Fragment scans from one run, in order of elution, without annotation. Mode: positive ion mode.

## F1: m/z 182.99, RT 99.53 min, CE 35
123.04/5, 141.86/100

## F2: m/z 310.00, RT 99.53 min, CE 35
113.91/6, 201.86/5, 203.88/11, 208.33/4, 243.98/16, 245.38/7, 245.99/33, 246.93/5, 263.93/3, 267.87/41, 268.97/10, 281.95/100, 291.95/10, 309.90/96

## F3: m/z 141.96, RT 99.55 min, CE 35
97.81/21, 113.84/2, 121.47/2, 123.89/2, 141.79/100

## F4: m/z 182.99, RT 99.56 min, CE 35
123.03/6, 141.78/100

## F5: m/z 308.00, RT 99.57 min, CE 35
201.89/12, 207.99/5, 209.05/5, 243.95/60, 244.99/6, 265.81/39, 267.04/8, 279.96/100, 281.05/3, 290.02/9, 307.90/91

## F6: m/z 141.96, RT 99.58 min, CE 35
97.77/27, 113.92/2, 121.42/2, 123.93/4, 141.82/100

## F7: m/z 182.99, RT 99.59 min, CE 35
123.05/6, 141.77/100

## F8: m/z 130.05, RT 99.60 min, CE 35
83.84/27, 101.90/1, 112.02/1, 129.84/100

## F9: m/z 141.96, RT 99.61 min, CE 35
97.84/27, 113.91/2, 121.53/2, 123.90/3, 141.79/100

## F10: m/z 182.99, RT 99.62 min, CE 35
123.03/6, 141.76/100

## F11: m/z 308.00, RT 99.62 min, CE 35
201.88/15, 208.99/6, 243.89/62, 244.95/9, 262.20/3, 265.81/41, 266.87/5, 279.93/100, 290.04/11, 308.03/95

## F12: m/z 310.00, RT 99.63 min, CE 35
113.87/5, 201.98/4, 203.80/11, 244.05/15, 245.96/33, 247.11/4, 267.83/47, 268.89/8, 281.90/100, 291.94/7, 309.93/80

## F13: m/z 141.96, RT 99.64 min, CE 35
97.80/27, 113.88/3, 121.38/2, 124.04/3, 141.80/100

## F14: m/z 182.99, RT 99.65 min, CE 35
122.97/4, 141.78/100

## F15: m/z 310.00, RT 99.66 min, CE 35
113.82/4, 203.92/11, 208.08/4, 209.05/3, 243.93/15, 245.96/33, 247.01/4, 263.90/4, 267.87/42, 268.86/10, 281.99/100, 291.99/8, 310.00/96

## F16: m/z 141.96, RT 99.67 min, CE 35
97.86/27, 113.82/2, 121.50/2, 123.89/3, 141.81/100

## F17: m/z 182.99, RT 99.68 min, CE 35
122.94/7, 141.76/100, 164.92/3

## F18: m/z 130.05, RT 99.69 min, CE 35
83.83/28, 101.94/1, 111.99/1, 129.84/100

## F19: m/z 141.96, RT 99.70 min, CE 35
97.88/26, 113.95/3, 121.38/2, 123.91/3, 141.79/100

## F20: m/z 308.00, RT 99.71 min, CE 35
174.90/3, 201.90/19, 207.93/5, 208.96/7, 243.99/63, 244.97/12, 265.78/50, 266.95/5, 279.94/98, 289.95/8, 307.91/100

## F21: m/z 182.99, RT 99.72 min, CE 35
122.89/7, 141.77/100, 182.88/3

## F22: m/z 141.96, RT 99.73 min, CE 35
97.81/27, 113.79/3, 121.48/3, 123.91/3, 141.75/100

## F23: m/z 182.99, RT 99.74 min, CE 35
123.01/6, 141.80/100

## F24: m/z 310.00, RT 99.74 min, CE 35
113.87/7, 201.91/5, 203.88/9, 243.93/18, 245.07/4, 245.95/37, 246.88/5, 264.01/3, 267.88/39, 268.98/7, 281.93/100, 292.09/8, 309.85/92

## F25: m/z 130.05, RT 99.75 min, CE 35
83.81/27, 101.97/1, 111.84/1, 129.87/100

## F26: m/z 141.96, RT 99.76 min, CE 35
97.80/27, 113.86/2, 121.41/2, 123.95/3, 141.76/100

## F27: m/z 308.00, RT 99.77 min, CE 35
202.01/11, 208.13/4, 209.05/5, 243.92/56, 244.95/11, 265.85/43, 267.03/7, 279.87/100, 290.02/10, 290.89/4, 307.96/90

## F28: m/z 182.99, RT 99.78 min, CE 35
123.01/7, 141.79/100, 164.95/3

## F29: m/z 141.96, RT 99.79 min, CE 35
97.80/26, 113.83/3, 121.37/2, 123.91/3, 141.81/100

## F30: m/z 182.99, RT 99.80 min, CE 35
122.97/5, 141.81/100

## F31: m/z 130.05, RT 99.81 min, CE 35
83.83/27, 101.91/1, 111.92/2, 129.84/100

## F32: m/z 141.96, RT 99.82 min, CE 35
97.88/27, 113.84/2, 121.47/2, 124.02/3, 141.80/100

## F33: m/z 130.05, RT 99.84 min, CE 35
83.88/25, 101.93/1, 111.89/1, 129.86/100

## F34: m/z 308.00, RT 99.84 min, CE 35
174.85/4, 201.81/15, 208.00/4, 208.91/4, 243.93/54, 245.02/9, 265.87/39, 266.87/5, 279.93/100, 289.96/10, 290.96/4, 307.88/93

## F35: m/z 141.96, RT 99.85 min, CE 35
97.80/27, 113.89/3, 121.48/2, 123.97/3, 141.82/100

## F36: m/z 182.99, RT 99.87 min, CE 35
122.95/5, 141.82/100

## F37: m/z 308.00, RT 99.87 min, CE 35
201.91/17, 207.97/6, 209.03/5, 243.96/58, 245.06/10, 265.85/45, 267.06/7, 279.84/99, 280.93/4, 290.00/11, 290.87/4, 307.88/100

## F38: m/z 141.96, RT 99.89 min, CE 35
97.75/26, 113.84/3, 121.41/2, 123.87/3, 141.81/100

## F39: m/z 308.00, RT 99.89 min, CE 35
174.67/3, 201.86/17, 207.94/5, 208.98/6, 243.93/70, 244.91/7, 265.81/43, 266.92/4, 279.94/100, 289.96/10, 307.93/99

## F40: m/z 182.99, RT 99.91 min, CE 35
122.94/7, 141.79/100

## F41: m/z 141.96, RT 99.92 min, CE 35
97.79/25, 113.85/3, 121.40/2, 123.96/3, 141.77/100

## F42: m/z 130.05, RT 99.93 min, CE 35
83.81/28, 101.96/1, 112.04/1, 129.83/100

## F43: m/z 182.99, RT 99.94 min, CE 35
122.99/9, 141.76/100, 164.83/3, 182.96/3

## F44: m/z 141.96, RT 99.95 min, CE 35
97.78/27, 113.87/3, 121.40/2, 123.99/4, 141.79/100

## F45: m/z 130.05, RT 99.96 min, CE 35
83.82/28, 101.95/1, 111.90/2, 129.86/100

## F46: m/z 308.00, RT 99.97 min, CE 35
174.96/4, 201.91/12, 207.99/3, 209.03/5, 243.90/52, 244.98/9, 265.86/40, 267.02/3, 280.01/100, 290.04/9, 290.93/6, 307.89/84

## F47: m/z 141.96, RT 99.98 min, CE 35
97.89/26, 113.82/3, 121.37/2, 123.91/3, 141.78/100

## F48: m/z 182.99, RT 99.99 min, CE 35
122.97/6, 141.79/100

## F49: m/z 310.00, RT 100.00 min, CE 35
113.86/6, 201.99/4, 203.92/8, 243.95/17, 244.99/3, 245.95/28, 247.01/3, 263.99/4, 267.86/39, 268.89/6, 281.89/94, 292.03/7, 309.95/100

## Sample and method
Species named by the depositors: Solanum lycopersicum
Mass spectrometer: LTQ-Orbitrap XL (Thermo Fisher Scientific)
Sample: dev stage: stage 4 fruit; isolate: KTP001; tissue: fruit; organism: Solanum lycopersicum
Title: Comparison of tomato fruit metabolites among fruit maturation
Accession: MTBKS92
